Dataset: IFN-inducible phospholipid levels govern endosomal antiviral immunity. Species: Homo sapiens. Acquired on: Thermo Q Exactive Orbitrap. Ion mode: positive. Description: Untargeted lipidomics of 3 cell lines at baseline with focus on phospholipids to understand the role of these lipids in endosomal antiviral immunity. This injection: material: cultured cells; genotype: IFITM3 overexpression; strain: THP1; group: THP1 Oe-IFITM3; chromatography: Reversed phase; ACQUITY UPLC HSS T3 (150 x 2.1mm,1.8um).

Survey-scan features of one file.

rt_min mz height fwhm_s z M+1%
3.94 343.1317 1.6e4 7 - -
4.04 528.3383 2.3e4 5 - -
4.07 174.1052 2.3e4 5 - -
4.07 323.2668 1.6e4 5 - -
4.07 601.5629 1.5e4 4 - -
4.07 418.4004 5.2e4 5 1 26
4.07 339.2412 3.2e4 5 - -
4.07 404.3848 2.2e4 5 - -
4.07 646.4736 1.5e4 11 - -
4.10 602.4478 1.4e4 20 - -
4.10 272.2949 1.9e4 8 - -
4.16 297.0558 4.1e4 7 - -
4.16 299.0528 2.4e4 7 - -
4.16 290.2691 4.2e4 44 1 17
4.16 305.3034 3.3e4 7 - -
4.16 433.2587 2.2e4 4 - -
4.16 558.4215 1.8e4 26 - -
4.16 327.0782 1.3e4 19 - -
4.19 248.2587 2.2e4 4 - -
4.19 355.1528 4.8e4 4 - -
4.23 528.3384 4.1e4 5 - -
4.23 514.3955 2.0e4 40 1 43
4.26 142.9481 4.1e4 124 - -
4.28 297.2424 2.6e4 21 - -
4.28 279.2320 2.3e4 15 - -
4.31 470.3692 2.2e4 37 - -
4.32 406.3528 1.5e4 4 - -
4.34 271.2745 1.7e4 9 - -
4.35 304.3000 3.2e5 11 1 23
4.37 275.2582 9.9e4 4 - -
4.37 355.2150 8.9e4 4 - -
4.37 292.2847 8.7e4 4 - -
4.37 372.2416 5.0e4 4 - -
4.37 471.3214 4.0e4 4 - -
4.37 399.1788 2.7e4 4 - -
4.37 377.1970 2.5e4 4 - -
4.38 426.3427 2.3e4 39 - -
4.41 176.1395 3.4e4 229 - -
4.43 270.3156 4.9e4 7 1 17
4.44 416.2677 2.0e5 4 1 21
4.44 319.2844 1.9e5 4 - -
4.44 336.3109 1.8e5 4 - -
4.44 357.1471 4.6e4 11 1 20
4.44 680.4248 3.3e4 4 - -
4.44 600.4682 3.0e4 4 - -
4.44 362.3266 2.6e4 4 - -
4.44 223.0638 2.0e4 4 - -
4.44 155.1596 1.6e4 27 - -
4.44 382.3166 1.5e4 62 - -
4.46 556.4421 3.6e4 4 - -
4.46 636.3990 3.2e4 4 - -
4.46 343.1541 1.3e4 13 - -
4.47 460.2941 2.2e5 4 1 22
4.47 504.3204 1.4e5 4 1 26
4.47 380.3371 1.2e5 4 1 22
4.47 468.3898 1.2e5 4 1 26
4.47 424.3634 1.1e5 5 1 24
4.47 363.3104 8.8e4 4 - -
4.47 512.4161 8.6e4 4 1 27
4.47 548.3466 6.6e4 5 - -
4.47 592.3728 5.2e4 4 - -
4.47 163.0754 2.2e4 42 - -
4.47 559.3737 2.0e4 4 - -
4.47 523.3029 1.6e4 4 - -
4.50 318.3005 4.8e4 5 - -
4.55 285.2902 4.8e4 13 1 18
4.55 796.5416 2.1e4 4 1 36
4.55 528.3383 1.5e4 9 - -
4.56 219.1745 1.9e4 5 - -
4.59 274.2741 1.3e5 33 1 16
4.59 752.5155 3.7e4 4 - -
4.59 660.4895 1.7e4 5 - -
4.62 288.2535 2.9e4 6 - -
4.65 440.2680 5.6e4 4 - -
4.65 708.4896 5.7e4 5 - -
4.65 616.4634 3.3e4 5 - -
4.68 495.4274 2.4e4 6 - -
4.68 235.1695 1.5e4 5 - -
4.71 664.4633 6.5e4 5 1 37
4.71 590.3990 1.4e4 9 - -
4.74 572.4372 3.8e4 5 - -
4.74 568.3874 1.6e4 18 - -
4.78 372.3107 1.1e5 5 1 25
4.78 620.4367 6.8e4 5 1 31
4.78 313.1433 5.2e4 10 1 20
4.78 335.1257 1.9e4 15 - -
4.78 241.1225 1.6e4 314 - -
4.80 528.4107 5.3e4 4 1 28
4.80 269.2476 2.0e4 392 - -
4.80 546.3740 2.0e4 23 2 92
4.83 170.2272 1.1e5 8 - -
4.83 209.0810 1.0e5 41 - -
4.83 212.2373 5.7e4 7 1 18
4.83 280.1625 5.7e4 34 - -
4.83 339.1573 3.9e4 3 - -
4.83 168.9779 2.5e4 8 - -
4.83 132.1343 1.7e4 18 - -
4.83 468.3082 1.6e4 3 - -
4.83 190.0500 1.5e4 33 - -
4.83 524.3614 3.6e4 11 2 52
